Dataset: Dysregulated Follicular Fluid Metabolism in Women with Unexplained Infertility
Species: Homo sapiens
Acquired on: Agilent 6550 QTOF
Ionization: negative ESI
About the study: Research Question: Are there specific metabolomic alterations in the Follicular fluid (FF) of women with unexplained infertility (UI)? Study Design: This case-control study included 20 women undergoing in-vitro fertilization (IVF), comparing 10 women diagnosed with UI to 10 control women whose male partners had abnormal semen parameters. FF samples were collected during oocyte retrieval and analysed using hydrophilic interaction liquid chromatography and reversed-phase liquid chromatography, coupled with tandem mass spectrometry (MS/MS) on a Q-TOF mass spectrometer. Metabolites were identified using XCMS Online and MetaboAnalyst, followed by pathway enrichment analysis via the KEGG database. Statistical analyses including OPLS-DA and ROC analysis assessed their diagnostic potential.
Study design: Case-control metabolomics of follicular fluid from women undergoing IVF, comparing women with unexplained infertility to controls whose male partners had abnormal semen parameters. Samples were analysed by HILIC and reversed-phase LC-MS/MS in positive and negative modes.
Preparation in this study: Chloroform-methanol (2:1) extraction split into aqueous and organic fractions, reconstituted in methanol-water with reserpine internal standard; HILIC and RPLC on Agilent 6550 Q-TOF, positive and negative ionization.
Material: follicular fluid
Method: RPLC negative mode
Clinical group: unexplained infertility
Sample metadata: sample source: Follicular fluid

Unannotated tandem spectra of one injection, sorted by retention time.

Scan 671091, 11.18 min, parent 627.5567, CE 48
#Mass;Abund
108.9868;44
135.0214;54
165.0933;97
186.9988;100
216.9911;46
231.9907;48
242.9901;71
251.0072;59
253.2513;42
282.2751;65
299.0099;48
318.9795;50
338.9864;45
339.9731;42
343.0167;45
376.9787;47
380.9710;73
399.0140;71
400.0035;49
406.9731;57
460.9815;46
476.9553;43

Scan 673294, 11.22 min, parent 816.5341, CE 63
#Mass;Abund
122.0118;2
137.0522;2
168.0421;24
224.0697;6
255.2319;73
256.2343;5
257.2387;3
279.1877;2
279.2325;100
280.2357;11
281.2084;3
281.2485;27
282.2361;2
282.2524;3
283.2638;11
303.2330;22
304.2339;3
305.2480;56
306.2504;8
307.2503;2

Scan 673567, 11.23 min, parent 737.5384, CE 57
#Mass;Abund
168.0430;100
169.0445;6
279.2332;5
687.5450;4

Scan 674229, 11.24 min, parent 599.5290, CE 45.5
#Mass;Abund
116.9973;28
125.0957;19
130.0826;49
132.9898;21
261.2211;17
290.9813;15
292.1681;16
306.9955;20
310.2834;18
312.9329;22
318.0087;23
355.0178;18
370.9932;22
372.7075;100
374.9868;18
376.9762;15
378.9753;20
386.9821;24
396.9366;22
396.9987;18
435.9942;16
470.9716;18

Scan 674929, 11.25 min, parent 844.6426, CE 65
#Mass;Abund
152.9953;7
168.0424;85
224.0687;18
241.0123;6
255.2323;15
256.2314;4
259.2409;10
269.2456;6
279.2325;36
280.2337;6
281.2488;33
282.2475;5
283.2639;100
284.2677;15
303.2332;37
304.2327;8
305.2465;73
306.2496;12
307.2312;5
307.2615;7
331.2610;7
332.2666;6

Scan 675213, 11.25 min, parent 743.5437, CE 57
#Mass;Abund
152.9940;11
168.0424;24
211.2059;5
225.0586;4
239.2332;4
255.2319;52
256.1977;6
256.2372;43
257.2254;8
257.2402;7
279.2067;10
279.2319;62
280.2362;45
281.2480;100
282.2509;11
283.2601;9
284.2700;4
304.9890;4
310.9768;4
392.0092;5
430.9633;6
482.9239;4

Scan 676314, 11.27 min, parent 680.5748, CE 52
#Mass;Abund
102.0543;31
108.9901;27
118.9893;28
184.9813;100
192.9865;24
226.8749;21
239.2385;43
242.9903;22
265.2520;42
279.2266;48
304.2302;29
332.9803;33
334.9918;33
340.9882;36
354.9450;31
369.9856;22
377.2423;55
398.9658;21
426.3779;28
426.9821;21
464.9737;29
637.4956;24

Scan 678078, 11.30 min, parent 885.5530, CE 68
#Mass;Abund
152.9960;31
171.0019;2
223.0012;9
241.0115;48
242.0127;3
259.0213;8
259.2406;2
283.2647;100
284.2671;18
285.2680;3
297.0380;3
303.2330;20
304.2370;6
305.2488;20
306.2477;3

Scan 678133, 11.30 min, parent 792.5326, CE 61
#Mass;Abund
168.0434;13
224.0660;2
255.2331;52
256.2363;10
279.2330;100
280.2346;17
281.2482;35
282.2495;5

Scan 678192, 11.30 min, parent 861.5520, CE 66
#Mass;Abund
152.9952;24
223.0008;6
241.0123;41
242.0148;3
255.2298;2
259.0185;4
279.2325;65
280.2370;11
281.2474;26
282.2521;5
283.2641;100
284.2690;9
285.2699;3

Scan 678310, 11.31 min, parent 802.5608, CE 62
#Mass;Abund
152.9901;4
168.0428;12
178.9945;2
224.0670;6
255.1891;3
255.2327;51
256.2347;12
269.2513;3
279.2325;100
280.2353;18
281.2477;36
282.2540;3
291.8229;3
303.2315;9
304.2348;3
306.2486;3

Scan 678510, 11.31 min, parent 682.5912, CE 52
#Mass;Abund
149.9886;37
156.9976;62
168.9876;40
178.9912;60
184.9872;98
239.0291;100
267.2632;61
269.9887;45
290.9707;42
344.9946;32
345.0317;42
353.0069;40
378.9621;48
383.0127;51
390.9793;40
393.0179;35
406.9890;34
409.9872;42
454.9911;47
502.8147;38
506.9835;36
515.9860;51

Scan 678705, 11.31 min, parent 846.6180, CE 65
#Mass;Abund
152.9963;13
168.0436;82
169.0473;11
224.0681;10
241.0096;8
255.2321;11
269.2478;8
279.2332;50
280.2332;8
281.2498;26
282.2448;7
283.2144;5
283.2640;88
283.3148;5
284.2679;21
303.2334;18
304.2342;7
305.2470;100
306.2518;28
307.2579;10
308.2636;7
309.2777;10

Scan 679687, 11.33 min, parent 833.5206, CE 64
#Mass;Abund
152.9773;6
152.9951;36
168.0415;12
223.0011;12
240.9650;3
241.0113;46
242.0116;6
253.2149;10
255.1911;6
255.2321;100
256.2345;18
259.0181;4
269.2482;5
279.2306;38
280.2338;9
281.2467;68
282.2522;11
283.2610;19
284.2675;5
297.0357;3
304.2393;3
305.2472;4

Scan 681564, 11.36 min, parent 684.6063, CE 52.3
#Mass;Abund
152.9971;20
168.0430;100
196.9886;24
213.0002;41
249.0142;20
268.2691;20
270.2462;26
324.9878;19
349.0405;21
354.9994;32
365.0207;24
376.9989;22
393.3859;17
395.9744;28
405.2389;20
405.2629;21
422.9838;24
436.9326;29
436.9981;20
466.9601;29
478.9999;22
522.9856;19

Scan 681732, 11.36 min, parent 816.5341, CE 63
#Mass;Abund
152.9941;4
168.0429;23
224.0688;8
255.2327;55
256.2362;10
279.2323;100
280.2354;10
281.2481;27
282.2537;6
283.2629;18
303.2311;10
304.2337;2
305.2486;68
306.2505;11

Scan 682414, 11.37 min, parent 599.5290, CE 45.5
#Mass;Abund
116.9946;59
233.9914;39
252.9804;40
258.9692;31
299.0118;29
308.9729;34
311.9857;54
314.9875;100
318.9732;32
323.1597;35
342.9909;34
366.9995;34
376.9791;33
386.9820;45
391.0040;32
396.9839;49
397.9916;38
436.3554;42
451.9808;34
453.9807;28
462.9882;40
482.9570;29

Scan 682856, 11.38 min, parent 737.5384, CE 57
#Mass;Abund
104.9963;2
168.0420;100
169.0459;5
255.2315;7
279.2293;3
320.9924;2
400.9773;3

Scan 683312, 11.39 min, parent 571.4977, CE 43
#Mass;Abund
104.0663;68
205.0076;96
213.1879;95
216.9839;68
220.0662;54
264.9923;98
279.0049;94
279.0225;66
284.0179;60
285.9927;61
296.9982;54
314.0938;70
326.9890;98
334.9712;54
346.9942;66
348.9818;100
366.9834;71
370.9722;65
394.9919;92
404.9826;55
443.0166;69
533.0108;54

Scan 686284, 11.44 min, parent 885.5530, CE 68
#Mass;Abund
152.9945;19
222.9998;9
241.0113;40
242.0145;7
259.0218;5
259.2425;2
279.2320;3
283.2635;100
284.2650;13
297.0392;2
303.2335;24
304.2330;9
305.2484;23
306.2473;2

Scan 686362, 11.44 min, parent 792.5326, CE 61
#Mass;Abund
152.9945;3
168.0432;21
224.0672;7
255.2322;67
256.2362;16
279.2325;100
280.2346;18
281.2486;69
282.2498;10

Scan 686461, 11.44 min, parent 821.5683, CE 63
#Mass;Abund
168.0429;26
224.0679;4
256.2375;5
279.2327;100
280.2361;39
281.2487;21
282.2506;5
283.2628;35
284.2683;16
305.2422;2
306.2480;3
307.2636;5

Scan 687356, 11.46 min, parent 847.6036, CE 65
#Mass;Abund
168.0426;100
169.0458;5
170.0465;3
224.0682;4
227.2017;2
269.2476;5
279.2327;10
280.2289;2
281.2480;8
282.2555;3
283.2632;25
284.2681;14
303.2322;3
304.2333;2
305.2475;28
306.2516;14
307.2630;7
308.2682;3
309.2769;2

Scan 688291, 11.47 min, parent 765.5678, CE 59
#Mass;Abund
152.9955;3
168.0424;100
169.0448;6
253.2153;3
255.2328;76
256.2366;4
279.2323;16
281.2490;6
303.2344;3
305.2457;13
306.2494;4

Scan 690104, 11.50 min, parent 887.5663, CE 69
#Mass;Abund
152.9958;46
153.9991;3
222.9995;7
224.0043;3
224.9910;3
241.0105;48
242.0132;7
243.0137;3
259.0184;9
281.2487;6
283.2629;100
284.2652;26
303.2272;5
304.2357;4
305.2493;59
306.2250;4
306.2533;16
307.2656;7
500.9503;3
581.3110;4
599.3109;3
672.5251;3

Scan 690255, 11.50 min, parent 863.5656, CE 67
#Mass;Abund
104.9528;4
148.8568;3
152.9932;26
154.9987;2
168.0457;8
171.0069;5
223.0015;9
241.0111;25
242.0149;6
279.2328;23
280.2350;5
281.1949;4
281.2480;74
282.2529;30
283.2633;100
284.2652;24
285.2702;10
297.0394;5
298.0395;5
309.2773;3
315.0460;4
527.4795;3

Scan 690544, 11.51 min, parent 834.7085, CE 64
#Mass;Abund
152.9940;40
153.0575;11
168.0425;100
169.0445;8
192.9792;9
223.0036;12
241.0105;83
242.0121;9
253.2168;12
255.2313;100
256.2347;14
259.0222;9
269.2486;18
279.2316;33
280.2315;16
281.2475;78
282.2487;23
283.2613;43
284.2659;10
297.0380;9
297.2787;16
554.0027;8

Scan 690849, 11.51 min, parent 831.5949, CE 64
#Mass;Abund
152.9959;16
168.0432;98
169.0464;10
223.0000;10
224.0673;5
239.2348;5
240.9823;7
241.0117;35
255.2309;43
256.2363;8
259.2396;5
269.2467;8
279.2315;100
280.2347;44
281.2473;57
282.2500;8
283.2634;35
284.2672;18
303.2315;10
305.2491;22
306.2477;8
333.2781;7

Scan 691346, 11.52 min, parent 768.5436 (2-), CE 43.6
#Mass;Abund
168.0418;32
224.0687;6
255.2322;62
256.2351;15
279.2324;100
280.2351;13
281.2490;10
283.2636;36
284.2666;5
305.2470;18
306.2528;4
307.2607;5
462.2997;2
770.6319;4

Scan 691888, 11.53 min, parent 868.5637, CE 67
#Mass;Abund
152.9953;14
163.0768;25
165.0567;7
168.0430;28
224.0683;12
241.0123;6
255.2314;16
269.2431;6
279.2314;8
281.2479;51
282.2508;5
283.2630;100
284.2686;15
285.2642;5
303.2297;6
305.2464;10
307.2650;6
309.2746;8
329.2459;16
331.2560;7
340.9773;5
405.2701;6
